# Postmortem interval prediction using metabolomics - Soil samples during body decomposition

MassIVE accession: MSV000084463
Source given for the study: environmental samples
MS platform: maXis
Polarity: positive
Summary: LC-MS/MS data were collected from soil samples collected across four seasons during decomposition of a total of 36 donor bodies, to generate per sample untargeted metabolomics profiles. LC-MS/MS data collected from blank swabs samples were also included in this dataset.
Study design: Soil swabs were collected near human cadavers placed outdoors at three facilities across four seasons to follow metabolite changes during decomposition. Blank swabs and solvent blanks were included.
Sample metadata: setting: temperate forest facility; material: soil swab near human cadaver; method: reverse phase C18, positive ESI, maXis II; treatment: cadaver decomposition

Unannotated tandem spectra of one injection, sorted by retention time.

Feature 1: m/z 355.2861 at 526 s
strong, > 15 %: [114.0940,172.1204,175.1433,189.1372,199.1476,222.0522,297.1598,298.2195,351.6824,353.2507,353.3095]

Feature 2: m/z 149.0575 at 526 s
strong, > 15 %: [105.0091]

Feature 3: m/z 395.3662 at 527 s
strong, > 15 %: [139.1107,139.1346,145.0934,161.1259,173.1320,197.1117,198.1377,201.1391,211.1362,215.1963,239.1683,255.2076,289.2873,375.3025,379.3853,393.1994,393.2776,393.3265,393.3525,395.3645]
weak, ≤ 15 %: [184.1164,321.2388]

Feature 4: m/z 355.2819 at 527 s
strong, > 15 %: [83.0854,161.1016,312.1314,353.3231,355.2826]
weak, ≤ 15 %: [187.1346,227.1846,315.2475,327.1077,331.3062,336.2964,353.2591]

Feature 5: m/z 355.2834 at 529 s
strong, > 15 %: [125.1294,167.0648,175.1095,184.1025,211.2057,222.0530,254.1241,316.3075,331.3032,335.2258,338.2632,353.2951,353.3247]
weak, ≤ 15 %: [143.1458]

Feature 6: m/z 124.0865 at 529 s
strong, > 15 %: [124.0854]
weak, ≤ 15 %: [83.0603]

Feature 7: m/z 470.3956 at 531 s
strong, > 15 %: [109.1050,189.1277,253.1909,411.3568,429.3698,430.3729,431.3772]
weak, ≤ 15 %: [123.0734,142.1737,161.0918,195.1390,197.1425,243.1723,257.1446,263.1958,277.2332,309.3405,313.2412,357.3177,411.2912,447.3674,468.3907]

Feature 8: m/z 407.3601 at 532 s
strong, > 15 %: [95.0790,119.0845,157.0983,190.1615,203.1822,217.1982,265.2032,273.1914,295.2418,373.2822,405.1750,407.3573]
weak, ≤ 15 %: [109.0989,169.1618,172.1349,201.0940,204.1836,218.2039,257.2271,293.2002,310.7291,311.2625]

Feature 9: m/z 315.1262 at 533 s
strong, > 15 %: [149.0233,149.0585,150.0615]
weak, ≤ 15 %: [105.0254,148.9575,202.1421,209.1570,226.2194,257.1476,257.2530,296.2266]

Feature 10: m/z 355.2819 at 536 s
strong, > 15 %: [121.0965,149.1201,167.1485,174.1315,178.1727,197.1303,219.1055,226.2312,279.2329,353.2976]

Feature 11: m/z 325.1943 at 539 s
strong, > 15 %: [157.1211,189.1192,212.0730,241.1473,269.1372,284.3027,291.1984,323.1895,323.2482]

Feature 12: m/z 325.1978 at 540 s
strong, > 15 %: [125.0687,325.2019]
weak, ≤ 15 %: [161.1328,181.0994,211.0827,235.1366,249.1517,269.1347,271.1372,320.9520]

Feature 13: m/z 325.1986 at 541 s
strong, > 15 %: [325.1994]
weak, ≤ 15 %: [308.3681,323.1476,323.2925]

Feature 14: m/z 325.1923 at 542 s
strong, > 15 %: [325.1956]
weak, ≤ 15 %: [263.8831]

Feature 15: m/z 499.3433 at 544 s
strong, > 15 %: [198.0815,233.0717,281.2443,499.3378]
weak, ≤ 15 %: [163.0473,163.0683,176.1097,177.1400,221.1997,232.1449,261.0577,263.1093,283.2577,289.1603,397.2354,411.2653,463.3299,479.4392,480.4937,481.3692,484.4084,497.3980]

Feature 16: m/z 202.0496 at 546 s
strong, > 15 %: [202.0494]
weak, ≤ 15 %: [174.0519]

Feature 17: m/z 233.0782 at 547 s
strong, > 15 %: [233.0774]
weak, ≤ 15 %: [166.1270]

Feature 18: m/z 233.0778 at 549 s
strong, > 15 %: [233.0766]
weak, ≤ 15 %: [170.1429,190.1070,217.0961]

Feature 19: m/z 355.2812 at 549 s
strong, > 15 %: [355.2761]
weak, ≤ 15 %: [240.0443,303.1496,353.2478,353.3015]

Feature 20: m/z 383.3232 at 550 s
strong, > 15 %: [383.3238]
weak, ≤ 15 %: [151.1469,161.0788,161.0916,162.0963,163.1507,164.1497,177.1627,186.1409,189.1282,191.1791,212.1333,237.1268,242.0389,247.2120,247.2397,307.3101,326.2196,365.2373,365.3161,365.3760,381.0992]

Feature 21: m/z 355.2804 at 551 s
strong, > 15 %: [111.1187,112.1131,175.0429,241.1473,267.0945,270.2392,321.2016,338.0747,352.8383,353.1965,353.2494]

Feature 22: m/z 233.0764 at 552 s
strong, > 15 %: [133.0717,233.0775]
weak, ≤ 15 %: [178.1600,190.0953]

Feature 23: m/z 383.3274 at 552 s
strong, > 15 %: [95.0702,99.1099,111.1204,126.1345,128.1413,150.1319,151.1430,161.0961,162.1343,163.1545,177.1678,198.0649,205.1612,209.9592,215.1462,233.2327,242.1671,247.2324,248.2282,339.3456,363.1587,381.3929]

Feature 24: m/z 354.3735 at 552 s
strong, > 15 %: [105.0578,354.3714]
weak, ≤ 15 %: [83.1117,327.1304,350.7976]

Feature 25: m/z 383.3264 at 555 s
strong, > 15 %: [383.3280]
weak, ≤ 15 %: [159.1076,161.1326,201.0794,213.1649,231.1786,247.2546,250.0543,285.2513,338.3388,381.2556,381.3270]

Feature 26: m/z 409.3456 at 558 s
strong, > 15 %: [83.0844,121.0620,139.1459,203.1796,206.1497,407.3082,407.3672,409.3466]
weak, ≤ 15 %: [81.0634,85.0945,95.0466,125.1248,131.0871,135.1121,159.0808,159.1143,228.1389,249.2586,269.2358,325.2509,351.3335,406.3638]

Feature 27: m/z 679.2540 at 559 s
strong, > 15 %: [283.2626,284.2712,337.0779,337.1102,365.1311,366.1347]
weak, ≤ 15 %: [103.0582,124.0870,173.1242,173.1565,187.0660,196.1310,224.1691,338.0956,341.2298,348.3096,367.1346,537.3634,676.0904,676.6182,677.5190,677.6118]

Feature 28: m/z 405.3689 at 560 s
strong, > 15 %: [93.0740,139.0690,167.1019,209.1370,231.2024,259.1696,337.1002,405.3735]
weak, ≤ 15 %: [95.0895,97.1002,113.0653,163.0523,163.0803,185.1198,201.1623,217.1994,223.1565,255.1880,265.2054,323.2834,326.2997,388.1547]

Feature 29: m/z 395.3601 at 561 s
strong, > 15 %: [106.0604,107.0908,126.0720,133.1022,137.1274,139.1359,145.1008,159.1165,163.1444,177.1192,177.1587,183.1097,215.1430,230.1553,255.2053,261.2552,269.2182,337.0901,339.3077,377.3212,393.2610,393.3306]

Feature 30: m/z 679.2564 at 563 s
strong, > 15 %: [283.2627,337.1030,338.1041,365.1363,366.1387,677.5267]
weak, ≤ 15 %: [97.0711,165.1669,195.1352,199.1199,239.1335,337.0458,354.3006,361.2295,391.2509,489.4289,551.3571,637.5341,659.5335,662.5943,676.6063,677.4477]

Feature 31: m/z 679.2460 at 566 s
strong, > 15 %: [337.1093,338.1130,365.1354,366.1435,677.5466]
weak, ≤ 15 %: [125.0871,149.1334,170.9567,180.9864,233.1745,284.2787,297.2617,338.0820,341.2137,361.2209,364.0520,367.1140,437.3419,521.4612,676.6218,677.3232,677.4905]

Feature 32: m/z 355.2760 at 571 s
strong, > 15 %: [279.2189,340.2494,353.0729,353.2661,353.3113]

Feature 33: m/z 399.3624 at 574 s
strong, > 15 %: [399.3614]
weak, ≤ 15 %: [109.1065,121.0496,123.1103,135.1238,141.1569,149.1326,161.1249,163.0836,163.1102,177.1395,179.1505,203.1417,215.1718,233.2062,239.1750,243.2098,247.2363,261.2614,303.2883,337.1051,397.3871]

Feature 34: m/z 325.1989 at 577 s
strong, > 15 %: [325.1964]
weak, ≤ 15 %: [169.1040,211.1014,213.0491,219.1158,261.8922,277.9087,323.1619]

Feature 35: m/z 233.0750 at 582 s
strong, > 15 %: [190.1017,199.0796,233.0739]

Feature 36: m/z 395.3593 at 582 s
strong, > 15 %: [133.0980,146.1024,147.1232,153.1472,159.1157,185.1268,195.1246,205.2033,276.1600,277.2932,287.2515,333.2928,334.2922,337.0813,337.2595,375.3013,377.3019,377.3253,393.2313]
weak, ≤ 15 %: [337.4107]

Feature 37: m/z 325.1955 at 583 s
strong, > 15 %: [123.0725,325.1987]
weak, ≤ 15 %: [233.2009,295.2331]

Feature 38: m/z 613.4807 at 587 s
strong, > 15 %: [411.3549,412.3566]
weak, ≤ 15 %: [97.0673,103.0634,177.1281,179.1785,187.1149,211.1355,239.1116,261.0888,283.2573,285.0569,285.1382,307.2202,319.2244,393.3486,411.2384,411.2945,413.3630,432.3495,575.4257,611.5299]

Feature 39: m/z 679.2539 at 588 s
strong, > 15 %: [337.1014,365.1357,366.1375]
weak, ≤ 15 %: [117.0838,133.0887,233.2038,243.0483,244.2840,247.0931,263.2579,284.2661,301.0300,309.2289,311.2867,336.9544,337.0574,338.0734,338.1046,365.0812,367.1476,415.3911,557.3306]

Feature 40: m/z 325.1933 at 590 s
strong, > 15 %: [325.1956]
weak, ≤ 15 %: [212.9938,261.8831,267.1055,278.2080,280.8869,323.1841]

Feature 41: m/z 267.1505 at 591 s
strong, > 15 %: [193.1216,232.2020,265.1227]

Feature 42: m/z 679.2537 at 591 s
strong, > 15 %: [337.1039,365.1332,366.1403]
weak, ≤ 15 %: [338.1101,367.1307,676.4983]

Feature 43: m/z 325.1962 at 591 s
strong, > 15 %: [325.1977]
weak, ≤ 15 %: [137.9999,238.8779,267.1416,280.1243,285.8872,286.0540,289.0001,291.1436,309.1396,323.1837,323.2771]

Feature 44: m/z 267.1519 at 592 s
strong, > 15 %: [129.9748,197.1043,211.0867,248.1832,249.1175,251.1140]

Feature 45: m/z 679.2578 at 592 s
strong, > 15 %: [337.1002,365.1339]
weak, ≤ 15 %: [337.0354,338.0555,338.1113,366.0897,366.1395,367.1369]

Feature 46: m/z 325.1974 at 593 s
strong, > 15 %: [325.1964]
weak, ≤ 15 %: [204.0754,245.8673,323.3324]

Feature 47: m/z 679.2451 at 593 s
strong, > 15 %: [337.1033,365.1328,366.1385]
weak, ≤ 15 %: [337.0347,338.1042,339.1068]

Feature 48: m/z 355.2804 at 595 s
strong, > 15 %: [217.0796,312.1787,353.2632,353.2983]

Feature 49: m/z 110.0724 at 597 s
strong, > 15 %: [102.1218,110.0736]
weak, ≤ 15 %: [97.0095,100.0658]

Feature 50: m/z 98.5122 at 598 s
strong, > 15 %: [86.9938,87.0082,96.0080]

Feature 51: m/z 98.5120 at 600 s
strong, > 15 %: [78.0006,79.0119,87.0061,87.9988,89.9435,90.9398]

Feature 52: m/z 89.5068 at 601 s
strong, > 15 %: [87.0034]
weak, ≤ 15 %: [86.0045]
